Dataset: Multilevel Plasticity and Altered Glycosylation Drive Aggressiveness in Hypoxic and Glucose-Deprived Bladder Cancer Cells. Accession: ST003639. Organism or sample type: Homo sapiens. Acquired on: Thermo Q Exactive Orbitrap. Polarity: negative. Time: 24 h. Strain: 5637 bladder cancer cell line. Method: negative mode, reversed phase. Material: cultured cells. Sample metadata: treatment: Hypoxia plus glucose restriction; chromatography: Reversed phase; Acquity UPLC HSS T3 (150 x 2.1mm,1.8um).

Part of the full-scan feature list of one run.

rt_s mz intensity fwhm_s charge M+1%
216 166.993 5.1e5 12 - -
216 348.975 4.2e5 9 - -
216 218.965 3.1e5 13 - -
216 173.118 2.4e5 8 - -
216 284.919 1.5e5 186 - -
216 348.941 1.4e5 12 - -
216 210.984 1.2e5 12 - -
216 163.040 1.1e5 14 - -
216 178.923 9.5e4 205 - -
216 272.960 9.0e4 16 - -
216 159.982 7.3e4 64 - -
216 103.039 7.2e4 10 - -
216 249.911 7.2e4 8 - -
218 227.974 2.3e5 17 - -
218 312.948 1.5e5 10 - -
218 326.904 8.2e4 20 - -
219 253.076 1.2e5 5 - -
219 333.793 7.6e4 13 - -
219 362.876 7.3e4 33 - -
219 185.154 6.5e4 14 - -
219 231.035 5.9e4 10 - -
220 193.050 2.9e5 8 - -
220 112.991 1.6e5 16 - -
220 328.837 8.2e4 52 - -
220 424.785 7.6e4 12 - -
220 297.932 7.6e4 91 - -
222 150.001 3.0e5 36 - -
222 318.892 2.1e5 203 - -
222 236.969 1.7e5 183 - -
222 174.970 1.6e5 27 - -
222 178.993 1.4e5 30 - -
222 180.989 9.6e4 12 - -
222 226.981 8.0e4 60 - -
223 336.860 3.5e5 251 - -
223 259.028 2.2e5 6 - -
223 174.943 1.6e5 64 - -
223 317.034 1.4e5 16 - -
223 79.956 1.2e5 287 - -
223 214.862 1.2e5 73 - -
223 174.963 1.2e5 157 - -
223 187.846 1.1e5 110 - -
223 438.823 1.1e5 191 - -
223 308.886 7.7e4 30 - -
223 296.831 7.2e4 35 - -
223 238.859 6.6e4 17 - -
223 171.871 6.5e4 22 - -
224 301.062 1.0e5 10 - -
224 165.939 7.4e4 22 - -
224 189.113 7.3e4 8 - -
225 123.946 3.2e5 285 - -
225 130.983 2.9e5 378 - -
225 185.082 2.8e5 9 - -
225 244.986 2.2e5 14 - -
225 196.926 1.4e5 248 - -
225 214.891 1.2e5 20 - -
225 438.858 1.1e5 191 - -
225 196.984 9.5e4 22 - -
225 324.880 8.9e4 146 - -
225 101.060 6.8e4 23 - -
227 313.080 8.1e4 7 - -
227 169.907 7.2e4 7 - -
228 335.863 3.3e5 274 - -
228 324.858 2.2e5 247 - -
228 352.871 1.3e5 191 - -
228 321.874 1.0e5 200 - -
228 191.924 9.4e4 43 - -
228 187.854 7.0e4 23 - -
228 281.856 6.9e4 7 - -
229 187.134 2.1e5 10 - -
229 300.833 1.8e5 209 - -
229 292.892 1.4e5 184 - -
229 372.989 1.0e5 66 - -
229 211.908 6.5e4 23 - -
231 272.188 4.1e5 6 - -
231 252.995 2.2e5 10 - -
231 328.086 2.1e5 6 - -
231 189.870 8.9e4 23 - -
231 212.958 8.5e4 51 - -
231 333.793 8.3e4 95 - -
232 222.914 5.9e5 246 - -
232 187.942 1.1e5 245 - -
232 103.039 7.3e4 64 - -
233 526.167 3.2e5 7 - -
233 324.792 8.0e4 8 - -
233 182.967 7.3e4 22 - -
233 192.950 6.9e4 10 - -
235 239.093 5.8e5 8 - -
235 315.826 4.4e5 239 - -
235 151.112 1.6e5 7 - -
235 312.914 1.4e5 174 - -
235 328.886 1.1e5 174 - -
235 195.103 8.6e4 5 - -
235 424.785 6.9e4 23 - -
235 221.843 6.4e4 7 - -
235 265.852 6.3e4 8 - -
235 246.927 6.2e4 12 - -
235 179.042 6.1e4 16 - -
236 276.915 5.6e5 274 - -
236 173.118 3.0e5 9 - -
236 232.925 2.0e5 343 - -
236 289.796 1.6e5 195 - -
236 396.790 1.4e5 196 - -
236 178.969 1.2e5 65 - -
236 216.885 1.0e5 67 - -
236 229.964 9.6e4 57 - -
236 320.903 9.1e4 118 - -
236 449.849 8.5e4 35 - -
236 308.935 6.4e4 20 - -
237 185.118 3.7e5 9 - -
237 306.870 2.6e5 238 - -
237 290.862 1.0e5 173 - -
237 257.820 8.3e4 23 - -
237 320.934 6.1e4 12 - -
238 236.097 3.1e5 7 - -
238 178.985 8.4e4 22 - -
238 309.868 8.3e4 73 - -
238 218.931 7.9e4 25 - -
238 176.969 7.7e4 18 - -
238 326.843 7.5e4 23 - -
238 129.091 7.2e4 34 - -
238 152.894 6.8e4 10 - -
238 175.018 5.8e4 18 - -
240 327.849 2.6e5 197 - -
240 306.774 1.1e5 230 - -
240 137.035 1.0e5 22 - -
240 289.939 9.8e4 196 - -
240 316.826 8.1e4 39 - -
240 337.893 7.6e4 52 - -
240 185.154 7.5e4 31 - -
240 193.911 7.3e4 23 - -
240 101.924 7.2e4 14 - -
241 300.891 4.1e5 191 - -
241 278.943 2.1e5 188 - -
241 326.831 1.7e5 241 - -
241 352.852 1.3e5 287 - -
241 214.890 1.1e5 12 - -
241 296.841 8.9e4 192 - -
241 315.805 7.9e4 22 - -
241 281.856 7.2e4 25 - -
241 231.035 6.7e4 12 - -
241 169.887 6.1e4 13 - -
241 119.938 5.5e4 8 - -
242 144.943 4.9e5 293 - -
242 369.843 1.0e5 163 - -
242 150.915 1.0e5 192 - -
242 177.966 8.9e4 57 - -
242 296.949 8.6e4 49 - -
242 285.909 7.8e4 22 - -
242 225.114 7.3e4 5 - -
242 249.911 6.6e4 13 - -
244 283.876 1.0e5 165 - -
244 192.950 8.2e4 18 - -
244 159.066 7.4e4 46 - -
244 195.939 5.9e4 9 - -
244 406.950 5.8e4 8 - -
245 188.933 5.7e5 292 - -
245 466.818 4.7e5 203 - -
245 323.860 1.2e5 239 - -
245 264.874 1.0e5 199 - -
245 187.869 6.7e4 13 - -
245 208.917 6.3e4 12 - -
245 146.024 6.2e4 12 - -
246 297.839 1.8e5 302 - -
246 356.893 8.0e4 12 - -
248 238.916 2.5e5 306 - -
248 125.016 1.3e5 5 - -
248 318.799 1.3e5 234 - -
248 305.910 9.0e4 29 - -
248 341.837 7.4e4 40 - -
248 313.080 7.0e4 10 - -
249 175.951 1.3e5 317 - -
249 190.935 9.1e4 102 - -
249 171.871 7.3e4 43 - -
249 184.950 7.2e4 25 - -
249 163.839 7.1e4 14 - -
249 299.894 6.4e4 12 - -
250 314.819 2.0e5 203 - -
250 434.869 1.9e5 193 - -
250 197.118 1.6e5 9 - -
250 266.886 1.5e5 309 - -
251 195.070 3.4e5 8 - -
251 314.829 1.5e5 255 - -
251 341.848 1.2e5 166 - -
251 276.898 1.1e5 191 - -
251 307.938 8.3e4 26 - -
251 316.870 7.1e4 22 - -
253 340.837 4.7e5 267 - -
253 105.935 2.5e5 318 - -
253 317.823 1.6e5 217 - -
253 269.937 1.4e5 179 - -
253 174.963 1.2e5 164 - -
253 214.891 1.2e5 18 - -
253 353.850 1.2e5 206 - -
253 178.986 1.1e5 25 - -
253 178.971 1.0e5 44 - -
253 171.020 8.5e4 110 - -
253 193.911 7.9e4 34 - -
253 522.774 7.1e4 14 - -
254 188.093 1.4e5 5 - -
254 256.839 9.1e4 157 - -
